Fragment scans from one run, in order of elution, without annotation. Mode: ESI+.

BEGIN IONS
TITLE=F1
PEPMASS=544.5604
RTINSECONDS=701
54.0143 62
193.0795 82
211.0957 53
226.9552 85
449.2624 65
459.3804 71
541.3464 54
541.4551 74
542.4232 60
542.5023 100
END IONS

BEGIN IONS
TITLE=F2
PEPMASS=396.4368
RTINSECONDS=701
112.1192 65
125.0207 58
173.0513 58
261.1143 70
279.1429 62
284.2946 100
296.1921 66
336.2153 64
337.1649 72
394.2112 61
END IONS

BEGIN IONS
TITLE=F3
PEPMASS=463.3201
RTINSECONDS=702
123.0399 28
212.1527 27
237.1095 28
257.0841 32
337.1623 38
399.3680 42
442.3833 34
460.3506 46
461.2781 100
461.3557 31
END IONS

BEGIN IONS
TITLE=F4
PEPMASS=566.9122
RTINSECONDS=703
158.9631 41
226.9507 100
254.2817 9
277.1711 12
282.3087 12
506.5497 10
511.4082 9
563.3666 10
564.3787 9
565.3903 15
END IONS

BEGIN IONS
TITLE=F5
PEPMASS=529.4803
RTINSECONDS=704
158.9620 84
221.1104 50
277.1338 77
303.1185 49
327.0886 50
526.8419 64
527.4062 100
527.4814 62
527.5803 51
527.8317 50
END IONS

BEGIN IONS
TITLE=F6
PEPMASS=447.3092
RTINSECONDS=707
65.9536 17
188.9812 17
235.1329 29
343.2243 19
359.2514 17
361.2730 18
390.2268 17
399.2371 17
445.2679 33
445.3587 100
END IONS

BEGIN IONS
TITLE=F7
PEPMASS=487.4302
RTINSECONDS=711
145.1004 50
158.9611 51
165.0628 47
218.9266 48
226.9558 55
235.1342 56
247.1950 57
429.2551 68
485.2955 55
485.3882 100
END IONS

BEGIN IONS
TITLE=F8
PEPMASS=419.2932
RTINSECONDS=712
125.0516 44
137.0889 44
181.0868 43
294.1249 46
333.2795 46
359.2526 55
361.2775 58
417.2503 100
417.2930 61
417.3694 73
END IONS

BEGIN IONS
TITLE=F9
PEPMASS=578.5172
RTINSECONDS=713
173.0150 50
226.9544 81
254.2869 55
256.2622 59
282.3138 100
284.2936 91
492.5518 51
575.3853 55
576.3802 75
576.8901 73
END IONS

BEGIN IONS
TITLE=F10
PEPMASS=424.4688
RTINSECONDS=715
158.9624 50
172.1709 100
173.1701 44
181.1195 40
198.1665 41
223.1020 39
229.0747 40
253.8881 43
358.2451 58
422.2613 56
END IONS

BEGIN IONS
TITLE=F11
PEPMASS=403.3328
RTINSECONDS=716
123.0417 57
191.0610 44
192.0720 47
205.1243 45
289.1822 44
345.1974 86
359.2131 45
374.1335 45
401.2618 62
401.3062 100
END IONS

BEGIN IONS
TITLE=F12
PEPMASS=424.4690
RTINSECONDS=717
126.1274 30
155.0876 28
165.0482 25
172.1696 100
221.1132 31
275.1578 26
283.2123 24
295.1767 26
421.3124 26
422.3021 25
END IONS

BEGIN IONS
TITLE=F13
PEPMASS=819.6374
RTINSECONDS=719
297.1702 44
352.8886 45
430.9081 54
453.1535 45
495.2723 43
522.6007 100
522.7016 42
524.5918 52
685.4366 44
817.6206 48
END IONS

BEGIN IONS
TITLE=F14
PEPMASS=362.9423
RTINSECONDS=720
158.9622 91
179.1042 18
226.9516 23
251.0938 12
277.1415 13
305.1266 16
361.1223 13
361.1655 27
361.2262 35
361.2713 100
END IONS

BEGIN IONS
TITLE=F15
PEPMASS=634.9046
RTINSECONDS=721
158.9644 21
165.0833 7
226.9506 100
279.2657 7
308.9420 7
362.9301 6
520.5991 6
631.5032 11
632.4009 7
632.5524 10
END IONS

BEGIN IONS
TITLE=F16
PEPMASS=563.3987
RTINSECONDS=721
158.9617 70
226.9506 100
282.3087 11
296.2980 11
475.3385 10
560.4232 12
561.3519 21
561.4116 28
561.4542 12
561.5254 10
END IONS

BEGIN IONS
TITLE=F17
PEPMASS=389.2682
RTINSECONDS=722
109.0980 100
149.0194 50
180.1009 60
191.1059 55
235.1331 79
247.1343 51
261.1415 59
321.1812 53
333.2200 56
387.2378 90
END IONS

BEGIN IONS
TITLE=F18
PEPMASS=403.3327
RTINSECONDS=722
133.1070 42
180.0635 40
193.0838 44
203.1163 43
205.1137 40
247.1030 40
261.1817 41
344.2252 40
401.2275 69
401.2925 100
END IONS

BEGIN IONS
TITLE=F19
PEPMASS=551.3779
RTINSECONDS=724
254.2822 95
256.2561 99
282.3138 100
293.1730 66
492.5385 97
513.4092 56
548.3458 61
548.4001 77
549.3179 92
549.3561 56
END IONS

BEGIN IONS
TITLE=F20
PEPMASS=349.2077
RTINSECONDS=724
123.1154 57
137.0532 53
152.0764 53
167.0675 56
181.0796 57
197.1510 63
213.0099 87
287.2012 65
292.2978 59
347.2087 100
END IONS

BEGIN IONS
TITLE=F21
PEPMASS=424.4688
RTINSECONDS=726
97.1013 18
99.0666 22
169.1772 20
172.1682 100
173.1707 41
179.0804 18
200.1969 35
228.2266 25
237.1082 27
256.2568 25
END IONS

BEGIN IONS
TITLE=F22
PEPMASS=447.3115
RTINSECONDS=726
123.0385 54
178.9888 51
208.1506 39
245.1966 33
259.0234 42
332.9860 40
335.2015 36
445.2661 73
445.3265 100
445.3617 100
END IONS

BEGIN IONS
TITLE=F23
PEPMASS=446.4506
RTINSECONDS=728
113.0612 74
136.0495 71
174.9391 66
259.0175 61
327.1464 61
341.1862 73
359.2966 89
379.1695 76
431.2765 94
444.3556 100
END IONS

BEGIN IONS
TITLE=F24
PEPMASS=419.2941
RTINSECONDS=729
172.1074 29
193.0835 34
213.1249 30
249.1790 36
293.1392 46
417.2293 42
417.2475 49
417.2545 38
417.2962 100
417.3346 31
END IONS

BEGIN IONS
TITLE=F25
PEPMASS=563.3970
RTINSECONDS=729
158.9641 24
179.0991 11
226.9507 100
284.2945 14
361.2632 11
560.4354 9
561.3378 17
561.3716 16
561.3958 13
561.4016 17
END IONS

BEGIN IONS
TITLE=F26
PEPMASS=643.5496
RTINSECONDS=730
226.9543 31
344.2628 31
367.1736 37
385.2701 80
502.8742 38
640.4088 39
640.4550 35
640.5723 33
641.4807 37
641.5811 100
END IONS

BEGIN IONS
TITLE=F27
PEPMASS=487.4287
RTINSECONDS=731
163.0748 40
229.1048 41
263.1334 39
399.2851 68
425.2815 45
429.2837 59
431.2716 55
446.4335 59
485.3626 89
485.3926 100
END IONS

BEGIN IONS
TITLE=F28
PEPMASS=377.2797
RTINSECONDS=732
193.0802 47
206.0861 29
235.1273 28
249.1622 28
301.1983 27
307.1915 30
317.1810 32
321.2058 38
347.2544 28
375.2489 100
END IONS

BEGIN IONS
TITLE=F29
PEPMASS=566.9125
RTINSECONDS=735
158.9645 19
226.9509 100
227.9581 10
282.3164 14
284.2900 10
563.3814 14
564.3762 20
564.6443 8
565.2723 8
565.3582 15
END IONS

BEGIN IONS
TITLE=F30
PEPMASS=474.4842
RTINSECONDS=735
116.0494 65
158.9568 56
172.1133 100
261.1434 62
279.1930 44
361.2344 50
406.1424 44
417.3456 63
472.3233 54
472.4927 66
END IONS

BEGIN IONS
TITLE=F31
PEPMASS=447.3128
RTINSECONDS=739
221.1079 36
249.1115 34
359.2550 46
377.2670 51
444.3536 37
444.4417 38
445.2421 65
445.2875 92
445.3271 73
445.3655 100
END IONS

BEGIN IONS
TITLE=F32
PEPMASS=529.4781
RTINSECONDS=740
158.9609 42
226.9528 100
357.1935 58
358.6507 43
375.2101 44
443.3784 57
447.3459 43
464.3544 50
527.3151 53
527.4016 82
END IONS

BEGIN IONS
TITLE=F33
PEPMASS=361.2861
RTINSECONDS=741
119.0909 43
158.9653 100
177.0941 35
178.0914 35
219.8590 40
226.9494 41
303.1457 34
304.2452 34
305.2042 35
359.1949 66
END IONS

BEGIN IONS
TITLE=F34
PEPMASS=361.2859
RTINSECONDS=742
99.8905 35
158.9620 100
165.0888 39
173.9271 30
177.0515 43
227.1265 32
235.0931 37
293.1824 31
295.1590 34
301.1526 30
END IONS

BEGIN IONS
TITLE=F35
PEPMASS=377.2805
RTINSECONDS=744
111.0429 27
144.1146 27
147.1144 28
176.0781 27
221.1164 30
248.1665 30
305.2245 27
307.1121 33
335.2272 27
375.2372 100
END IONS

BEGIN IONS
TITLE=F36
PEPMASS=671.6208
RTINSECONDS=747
108.0182 37
226.9543 69
372.1902 32
377.2064 52
409.1878 36
644.5392 32
668.4059 34
669.5388 78
669.5840 100
669.6275 74
END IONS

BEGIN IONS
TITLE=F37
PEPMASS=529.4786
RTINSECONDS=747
146.0924 33
163.0692 31
287.1671 33
403.2188 34
403.2650 37
443.3794 49
526.2958 52
526.3550 33
527.4269 57
527.4354 100
END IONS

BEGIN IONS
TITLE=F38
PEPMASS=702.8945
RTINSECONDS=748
158.9652 27
226.9509 86
294.9355 38
362.9246 100
428.1816 14
430.9134 94
488.4067 14
498.9005 37
699.6237 15
700.4684 21
END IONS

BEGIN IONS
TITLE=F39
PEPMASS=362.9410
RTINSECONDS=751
90.9775 28
153.0490 29
158.9626 76
226.9476 70
293.1372 20
303.2404 21
361.1605 39
361.2414 77
361.2693 100
361.4033 19
END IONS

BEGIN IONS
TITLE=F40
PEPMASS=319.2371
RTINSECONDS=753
123.0367 62
135.0968 29
173.1113 38
205.0920 31
220.1346 34
247.0699 32
261.1425 100
264.1234 40
302.2721 34
317.2038 45
END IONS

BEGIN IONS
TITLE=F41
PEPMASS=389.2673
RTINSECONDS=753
127.1096 58
178.9906 84
206.0588 50
237.1029 51
251.1372 47
259.1326 54
275.1029 52
278.8127 54
373.1996 49
387.2333 100
END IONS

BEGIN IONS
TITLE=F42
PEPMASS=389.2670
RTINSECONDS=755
105.0696 62
123.0781 52
188.9864 100
209.0780 53
227.0829 66
263.1235 56
263.1784 67
287.1354 59
287.1696 54
387.2245 86
END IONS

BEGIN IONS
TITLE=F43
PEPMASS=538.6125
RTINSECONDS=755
254.2850 57
256.2603 93
282.3116 70
283.3191 54
286.3016 52
323.1713 55
492.5490 51
520.5772 100
535.3070 61
536.5846 76
END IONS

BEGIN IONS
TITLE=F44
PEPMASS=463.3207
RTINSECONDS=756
123.0416 35
127.0354 39
181.0853 28
249.1850 38
349.2689 32
403.3169 32
417.2575 29
461.2818 100
461.3137 50
461.3530 49
END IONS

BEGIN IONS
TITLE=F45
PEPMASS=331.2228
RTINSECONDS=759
91.0561 100
97.0743 64
119.0868 75
139.0731 80
173.0913 67
240.1223 83
252.0423 69
255.7624 72
301.1674 69
329.2209 70
END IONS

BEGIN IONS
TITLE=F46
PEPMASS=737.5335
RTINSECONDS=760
158.9628 100
176.1501 47
226.9552 63
233.1357 52
237.1491 48
362.9310 62
378.9965 49
430.9207 69
522.5923 82
554.3753 50
END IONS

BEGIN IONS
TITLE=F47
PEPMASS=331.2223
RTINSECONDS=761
111.0867 79
121.1015 100
121.9704 79
178.9897 87
187.8767 75
195.0979 85
255.1629 81
273.1528 90
328.3565 71
329.1677 83
END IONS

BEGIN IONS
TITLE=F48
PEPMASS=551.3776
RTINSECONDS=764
123.0401 32
254.2797 100
255.2825 35
268.2948 33
282.3130 86
464.5305 37
481.2639 32
492.5509 32
548.3912 32
549.3528 66
END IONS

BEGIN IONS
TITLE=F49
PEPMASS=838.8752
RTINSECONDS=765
226.9537 33
297.0911 26
362.9261 27
430.9190 83
498.8975 57
522.5859 26
566.8898 100
567.8740 24
635.8844 28
702.8573 41
END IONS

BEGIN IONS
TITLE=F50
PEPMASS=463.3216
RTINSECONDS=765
123.0907 50
237.1658 35
252.1214 33
259.0689 36
343.1880 42
377.2445 43
402.3075 42
405.2807 41
461.2816 89
461.3527 100
END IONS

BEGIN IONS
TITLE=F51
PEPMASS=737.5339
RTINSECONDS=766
226.9506 100
239.0547 26
293.1745 35
294.9424 30
391.2189 27
420.9708 27
430.9115 38
667.5630 34
700.9775 27
735.4661 29
END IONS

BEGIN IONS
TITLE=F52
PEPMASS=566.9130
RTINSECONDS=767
99.0845 5
158.9633 15
197.1220 5
226.9514 100
282.3130 13
284.2933 6
510.5668 6
563.3704 10
564.3796 11
565.3578 13
END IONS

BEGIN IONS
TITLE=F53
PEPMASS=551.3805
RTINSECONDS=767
151.0783 43
254.2849 77
263.1303 70
268.2989 47
282.3164 90
391.2638 59
464.5182 47
492.5535 100
508.5601 67
549.3485 96
END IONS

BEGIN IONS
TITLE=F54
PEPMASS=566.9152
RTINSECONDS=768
121.0710 7
158.9613 22
226.9510 100
268.2932 7
284.2892 8
285.2968 7
510.5630 6
563.3741 12
564.3810 14
565.3256 7
END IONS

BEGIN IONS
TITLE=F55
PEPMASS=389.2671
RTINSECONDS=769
120.0933 63
178.9849 90
203.1005 54
263.1620 49
311.1237 53
321.1347 49
323.0994 54
331.2288 78
341.2058 52
387.2361 100
END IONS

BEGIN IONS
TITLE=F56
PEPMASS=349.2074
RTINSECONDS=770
115.9248 37
121.0615 34
123.0448 35
213.0159 44
231.0984 34
231.1256 37
259.1789 39
279.9864 38
331.1761 37
347.1949 100
END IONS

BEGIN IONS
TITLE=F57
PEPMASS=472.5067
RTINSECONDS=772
116.0502 100
122.1067 36
157.0985 36
172.1137 99
239.1195 36
256.1557 44
307.1602 40
405.2033 38
415.3351 66
448.4942 36
END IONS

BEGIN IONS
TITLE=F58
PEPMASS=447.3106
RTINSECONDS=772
223.0892 27
323.1880 20
357.1445 21
387.2132 21
389.2206 22
389.3003 26
445.2545 29
445.2842 74
445.3327 100
445.3640 96
END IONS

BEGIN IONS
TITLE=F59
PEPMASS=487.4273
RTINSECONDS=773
158.9654 64
276.1751 49
341.2234 51
382.2456 51
403.2799 51
429.2776 50
442.2767 51
485.2596 78
485.3476 79
485.3917 100
END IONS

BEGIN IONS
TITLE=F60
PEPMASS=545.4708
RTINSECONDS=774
158.9670 52
363.2912 75
446.2569 53
457.4383 61
476.2308 54
508.5434 93
527.4423 53
543.3738 83
543.4346 94
543.5067 100
END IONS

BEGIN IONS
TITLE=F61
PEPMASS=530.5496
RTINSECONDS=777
158.9598 24
226.9543 100
305.1661 33
330.1652 26
399.7164 29
440.3785 24
441.2770 27
465.3276 29
488.4735 30
528.5435 38
END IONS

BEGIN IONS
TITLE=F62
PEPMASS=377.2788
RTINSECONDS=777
97.0676 29
107.9704 29
135.0641 31
151.0433 27
159.1179 29
235.1275 30
249.1087 40
273.1423 29
375.2179 37
375.2527 100
END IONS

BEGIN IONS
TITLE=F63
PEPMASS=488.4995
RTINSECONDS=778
59.0411 69
117.0920 77
158.9602 69
182.1886 80
215.1371 93
346.2372 70
349.1766 70
411.3972 73
419.2750 100
486.4203 73
END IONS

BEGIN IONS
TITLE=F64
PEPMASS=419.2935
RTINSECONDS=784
205.1178 69
219.1082 48
242.9266 46
289.2128 51
293.1323 100
362.2396 46
401.2926 62
403.2629 46
417.2612 86
417.2970 82
END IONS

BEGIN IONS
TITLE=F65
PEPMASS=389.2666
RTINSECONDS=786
144.9818 55
149.0180 62
177.0699 60
177.1123 56
247.1047 55
301.1454 60
329.2556 55
331.1689 53
332.1839 57
387.2284 100
END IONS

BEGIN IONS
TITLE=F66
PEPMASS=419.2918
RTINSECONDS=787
123.0441 63
123.0789 55
165.0503 49
173.0802 55
188.2209 51
207.1011 67
321.2084 48
362.1416 54
417.2502 100
417.2903 96
END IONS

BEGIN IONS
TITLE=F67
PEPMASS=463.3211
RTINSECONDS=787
113.0041 73
186.0835 74
226.9525 100
249.1175 65
257.1129 64
337.1651 69
445.3244 71
461.2423 94
461.2737 83
461.3421 82
END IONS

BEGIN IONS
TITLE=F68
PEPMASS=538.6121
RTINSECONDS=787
109.1175 27
134.9999 34
147.1168 32
254.2793 29
268.2935 37
282.3129 69
284.2917 27
286.3074 37
520.5803 30
536.6089 100
END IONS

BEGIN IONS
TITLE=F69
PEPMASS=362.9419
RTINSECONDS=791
158.9632 100
164.9216 12
165.1517 13
185.1306 13
226.9500 17
229.8568 11
235.1313 11
246.1282 14
265.1400 11
346.2432 12
END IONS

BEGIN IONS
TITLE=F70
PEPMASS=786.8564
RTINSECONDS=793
122.9242 45
158.9685 45
226.9492 69
242.9217 100
261.9125 41
279.1197 91
279.1462 56
368.2192 45
378.8970 86
446.8907 42
END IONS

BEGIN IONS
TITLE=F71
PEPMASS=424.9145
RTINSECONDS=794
181.0758 17
214.9187 18
220.2797 18
220.9337 100
238.9432 20
241.1125 19
267.0887 19
288.9216 90
292.9166 18
409.1564 18
END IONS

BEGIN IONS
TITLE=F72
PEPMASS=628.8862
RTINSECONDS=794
122.0994 26
226.9555 33
277.1847 25
288.9213 100
348.8464 30
350.8851 27
354.8422 27
363.1310 26
366.8651 28
420.0417 26
END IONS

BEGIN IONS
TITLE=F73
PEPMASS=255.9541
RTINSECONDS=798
113.0638 29
142.0809 28
158.9250 40
170.9321 67
196.9341 31
204.9282 41
210.9130 30
214.9167 100
216.9470 57
250.9400 45
END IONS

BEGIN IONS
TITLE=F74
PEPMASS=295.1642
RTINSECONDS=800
128.9590 32
140.9170 47
148.9425 34
158.9290 100
161.0599 31
186.9176 48
203.9194 34
206.0937 41
214.9124 50
232.9278 38
END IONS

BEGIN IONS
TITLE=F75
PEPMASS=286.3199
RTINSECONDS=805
112.9976 43
157.0213 43
174.0160 34
185.1341 34
198.9281 100
199.9259 37
212.0972 33
213.1042 41
245.9106 47
250.9046 39
END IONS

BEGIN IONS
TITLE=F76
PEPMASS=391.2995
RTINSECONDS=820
149.0209 100
149.9425 33
222.9698 36
223.1214 37
252.8537 47
268.9194 38
300.8949 35
332.8767 33
369.8631 34
389.2183 42
END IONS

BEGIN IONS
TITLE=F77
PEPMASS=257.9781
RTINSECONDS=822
109.0261 30
118.9669 34
136.9243 100
140.9165 37
142.9105 30
152.0559 30
152.9579 44
170.9605 30
213.9335 30
234.9491 57
END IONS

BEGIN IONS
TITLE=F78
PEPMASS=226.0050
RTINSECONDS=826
83.0901 41
112.9913 50
120.9505 54
126.9700 38
138.9627 100
156.9727 82
163.9473 42
172.8862 42
191.0465 39
192.0795 36
END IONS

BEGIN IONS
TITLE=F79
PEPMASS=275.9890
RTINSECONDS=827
123.0851 35
176.8974 27
182.9333 29
191.9551 27
198.9280 100
209.9286 35
216.9448 68
234.9512 63
252.9667 28
264.9680 28
END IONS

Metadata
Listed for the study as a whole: Acropora, Porites
Acquired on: maXis
Setting: Starbuck island
Material: coral or algae tissue disc
Method: maXis qTOF positive mode
Extract: 70% methanol
Transect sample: D
Study: Southern Line Islands Coral Interactions metabolome
Accession: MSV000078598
